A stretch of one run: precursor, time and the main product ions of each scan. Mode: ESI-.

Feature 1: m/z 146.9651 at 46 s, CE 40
113.1252(53)
91.1803(59)
62.3708(100)
53.2410(57)

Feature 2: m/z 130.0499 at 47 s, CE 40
126.1555(85)
121.9237(79)
121.0745(84)
108.8432(69)
103.9739(77)
99.9083(71)
74.8842(68)
74.0962(100)
70.9719(69)
70.9405(68)
63.0734(71)
59.9957(70)
59.0447(68)
58.9839(81)
56.9248(86)
56.0819(77)
54.9543(58)
54.0538(63)
54.0508(68)
51.9872(71)

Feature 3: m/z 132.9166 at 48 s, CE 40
106.5476(95)
101.5448(99)
73.0854(100)
67.5524(82)
66.1085(80)
55.3756(92)
51.0033(85)

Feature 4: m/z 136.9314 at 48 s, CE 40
117.0480(100)
75.9299(96)
55.9157(89)

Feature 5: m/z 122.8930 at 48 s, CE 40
68.6618(100)
63.4247(92)

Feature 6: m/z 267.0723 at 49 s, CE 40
216.7809(100)
216.7529(89)
198.9362(23)
170.9415(26)
142.9475(25)

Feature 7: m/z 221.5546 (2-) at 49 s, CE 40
361.0631(10)
301.0008(10)
218.0677(11)
206.0247(34)
202.9160(13)
193.9299(21)
192.9284(100)
191.0002(18)
177.9145(10)
176.9053(11)
174.9201(42)
153.7185(10)
123.4382(10)
111.7338(9)
87.9253(10)
59.5518(9)
55.0842(9)

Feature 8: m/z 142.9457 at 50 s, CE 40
84.7170(90)
69.5737(100)
69.4495(78)

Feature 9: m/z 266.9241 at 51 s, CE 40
221.5919(100)
221.5681(77)
217.1301(42)
198.9376(63)
142.9467(36)
141.4244(36)
140.3960(43)
122.5554(41)

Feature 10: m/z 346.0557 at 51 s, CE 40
346.0597(53)
300.9815(41)
219.8342(36)
219.2419(85)
219.2159(74)
197.1004(34)
105.1067(32)
78.9587(100)

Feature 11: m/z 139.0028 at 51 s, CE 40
129.1445(83)
129.1127(82)
128.0787(100)
72.0134(82)

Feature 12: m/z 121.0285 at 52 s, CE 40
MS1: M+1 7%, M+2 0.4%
121.0284(100)
109.5615(5)
68.6961(6)
50.1790(6)

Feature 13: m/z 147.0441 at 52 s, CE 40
137.0678(92)
84.3045(95)
74.4084(84)
73.1667(100)

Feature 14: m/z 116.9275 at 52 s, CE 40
116.9288(100)
101.1062(21)
99.9254(43)

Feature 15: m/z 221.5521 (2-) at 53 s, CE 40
206.0243(39)
202.9138(16)
193.9848(13)
192.9283(100)
191.0006(14)
187.5099(13)
174.9179(57)
162.4852(12)
158.9237(17)
142.1548(12)
133.5647(15)
131.9738(17)
128.5369(11)
103.9195(15)
99.9257(13)
98.5444(11)
92.9951(23)
87.9562(11)
56.2256(12)

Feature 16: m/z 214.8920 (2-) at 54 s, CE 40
309.4055(32)
300.9852(50)
268.2138(37)
259.2267(28)
221.5880(79)
221.5648(61)
218.2800(40)
188.9754(33)
173.2951(35)
170.9034(91)
142.9076(39)
141.7806(29)
133.0447(33)
126.9124(100)
102.9620(33)
83.1746(28)
66.7729(28)
65.3101(29)
62.2595(28)

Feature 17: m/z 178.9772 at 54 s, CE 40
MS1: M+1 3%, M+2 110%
178.9773(35)
150.9530(13)
134.9869(100)
122.9581(4)
90.9969(41)

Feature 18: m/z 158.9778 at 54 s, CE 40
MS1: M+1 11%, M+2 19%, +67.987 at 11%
158.9798(7)
130.9826(100)
114.9876(9)
102.9876(31)
86.9927(13)
70.9977(6)

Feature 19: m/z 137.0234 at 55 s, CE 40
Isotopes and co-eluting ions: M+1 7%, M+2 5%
118.9730(64)
108.1842(49)
63.9492(51)
62.3914(100)
51.3944(46)

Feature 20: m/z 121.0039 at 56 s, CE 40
110.9630(60)
91.1129(52)
85.3542(52)
64.2940(51)
62.3639(100)
59.2475(51)

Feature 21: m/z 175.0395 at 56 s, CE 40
146.9602(100)
118.9651(32)

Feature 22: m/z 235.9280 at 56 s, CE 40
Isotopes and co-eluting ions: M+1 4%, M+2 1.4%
221.5901(100)
221.5678(72)
217.5558(53)
195.8919(45)
172.3185(41)
136.9042(49)
63.3498(45)

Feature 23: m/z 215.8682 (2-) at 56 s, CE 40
426.6841(11)
300.9822(15)
217.5672(86)
157.8622(71)
127.3801(11)
126.8817(11)
125.8724(100)
113.7650(11)
86.9447(10)
67.5292(11)
62.3804(12)

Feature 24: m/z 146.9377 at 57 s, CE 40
130.6950(57)
88.2939(69)
73.6885(54)
62.4115(100)
56.9989(65)

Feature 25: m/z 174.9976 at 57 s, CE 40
146.9602(100)
118.9651(30)

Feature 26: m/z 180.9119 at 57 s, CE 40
166.0264(12)
152.9168(10)
151.0045(5)
136.9826(100)
136.9089(33)
112.9845(42)
101.0243(5)
92.9927(44)
92.9188(46)
89.0240(5)
86.9861(4)
68.9946(6)

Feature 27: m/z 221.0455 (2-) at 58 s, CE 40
314.9748(9)
300.9956(15)
221.0482(22)
218.0719(17)
218.0462(41)
206.0238(28)
202.9150(15)
192.9285(100)
191.0000(10)
176.9355(14)
174.9206(31)
166.9866(9)
158.9238(16)
144.6992(10)
131.9573(10)
127.8492(9)
92.9954(13)
81.0315(8)
62.3751(15)

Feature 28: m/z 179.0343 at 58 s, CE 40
179.0362(12)
150.9530(15)
134.9869(100)
122.9582(5)
90.9969(39)

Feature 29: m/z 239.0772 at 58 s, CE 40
214.8837(100)
210.8974(27)
192.8863(11)
158.9257(10)
109.1217(7)
102.9555(35)
54.0539(6)

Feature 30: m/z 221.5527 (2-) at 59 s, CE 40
300.9989(35)
215.4842(28)
215.4585(94)
207.7753(12)
206.0235(25)
202.9151(16)
195.5339(10)
193.9294(12)
192.9284(100)
191.0002(21)
174.9208(45)
158.9241(16)
127.8201(11)
84.7605(11)
70.6871(10)
62.4033(19)

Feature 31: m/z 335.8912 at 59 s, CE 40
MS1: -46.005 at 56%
301.0140(29)
300.9764(33)
217.2235(100)
178.8977(15)
137.8281(15)

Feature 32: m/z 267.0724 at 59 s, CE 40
220.8472(83)
206.2477(78)
198.9375(100)
85.9460(74)

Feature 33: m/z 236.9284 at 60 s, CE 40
152.9966(100)
52.9278(94)
52.9056(73)

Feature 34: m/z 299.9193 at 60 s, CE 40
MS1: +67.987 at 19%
231.9338(100)
216.1107(52)
216.0440(49)
187.9426(65)
159.1783(71)
115.8869(52)

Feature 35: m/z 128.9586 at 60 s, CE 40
62.5484(74)
62.4173(100)

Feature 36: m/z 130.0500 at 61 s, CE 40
75.7038(71)
62.3555(100)

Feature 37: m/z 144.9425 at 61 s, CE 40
110.6491(100)
73.7638(79)
60.9225(75)

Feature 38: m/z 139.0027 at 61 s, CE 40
136.0142(61)
92.5529(67)
86.5438(62)
71.7379(69)
62.3527(100)
61.2901(64)
59.2847(61)
57.8203(61)
50.0438(59)

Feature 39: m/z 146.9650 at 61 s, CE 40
118.6331(74)
91.2732(100)
78.5845(90)
73.9059(72)
67.8174(78)
56.8670(81)
56.8054(69)

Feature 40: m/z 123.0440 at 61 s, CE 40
80.2683(76)
73.1770(100)
70.8342(91)
62.3437(100)
55.6184(83)
51.6322(88)

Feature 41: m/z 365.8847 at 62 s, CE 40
311.8171(51)
300.9889(100)
270.0970(56)
224.9951(53)
215.0676(68)
215.0175(56)
192.9090(44)
174.9574(65)
124.9011(54)
123.9231(48)
119.1178(44)
111.9957(45)

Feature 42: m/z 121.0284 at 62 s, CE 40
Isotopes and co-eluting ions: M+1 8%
121.0284(100)
99.2584(5)
80.2922(5)

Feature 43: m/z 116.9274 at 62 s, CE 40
116.9284(100)
105.3155(20)
99.9252(31)
90.5737(24)
58.3322(21)

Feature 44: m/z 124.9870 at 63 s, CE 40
103.1689(100)
94.6557(87)
59.6231(92)
52.5778(97)

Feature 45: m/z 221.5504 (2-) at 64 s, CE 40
300.9864(17)
234.0779(10)
217.6205(77)
206.0239(23)
202.9152(12)
193.9311(12)
192.9287(100)
190.9990(21)
176.9352(13)
174.9204(38)
133.7429(12)
109.7947(10)
86.2734(10)
62.3771(12)
56.9103(9)
56.4026(9)
50.3064(10)

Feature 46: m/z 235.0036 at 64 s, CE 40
206.9829(85)
166.9247(100)
130.9949(75)

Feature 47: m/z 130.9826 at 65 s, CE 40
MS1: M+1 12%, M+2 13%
64.2764(74)
62.3868(100)
59.5816(65)

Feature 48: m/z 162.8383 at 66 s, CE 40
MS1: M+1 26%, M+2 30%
162.8384(100)
135.0452(1)
134.9844(1)
132.9819(1)
130.8690(1)
119.0508(1)
118.9918(1)
93.0333(1)

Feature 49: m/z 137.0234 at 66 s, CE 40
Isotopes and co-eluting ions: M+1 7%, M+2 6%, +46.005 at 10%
99.5223(100)
65.9354(87)
62.3588(93)
59.1096(95)
51.4784(83)

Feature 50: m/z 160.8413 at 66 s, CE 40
160.8412(57)
132.9798(100)
116.9849(14)
104.9850(30)
88.9901(14)
72.9952(6)

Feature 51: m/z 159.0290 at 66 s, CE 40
130.9826(100)
114.9876(28)
102.9875(26)
86.9926(20)
70.9977(10)

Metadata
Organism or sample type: Triticum aestivum
Acquired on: Thermo Q Exactive HF-X Orbitrap
Preparation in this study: Grains (100 mg) ground in liquid nitrogen, extracted with 80% methanol, diluted to 53% methanol. Hypersil Gold C18 column, 12-min gradient, Q Exactive HF-X, positive and negative polarity.
This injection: strain: Zhoumai 22; extract: 80% methanol; material: grain; method: negative polarity, C18; cultivar: ZM22
Project: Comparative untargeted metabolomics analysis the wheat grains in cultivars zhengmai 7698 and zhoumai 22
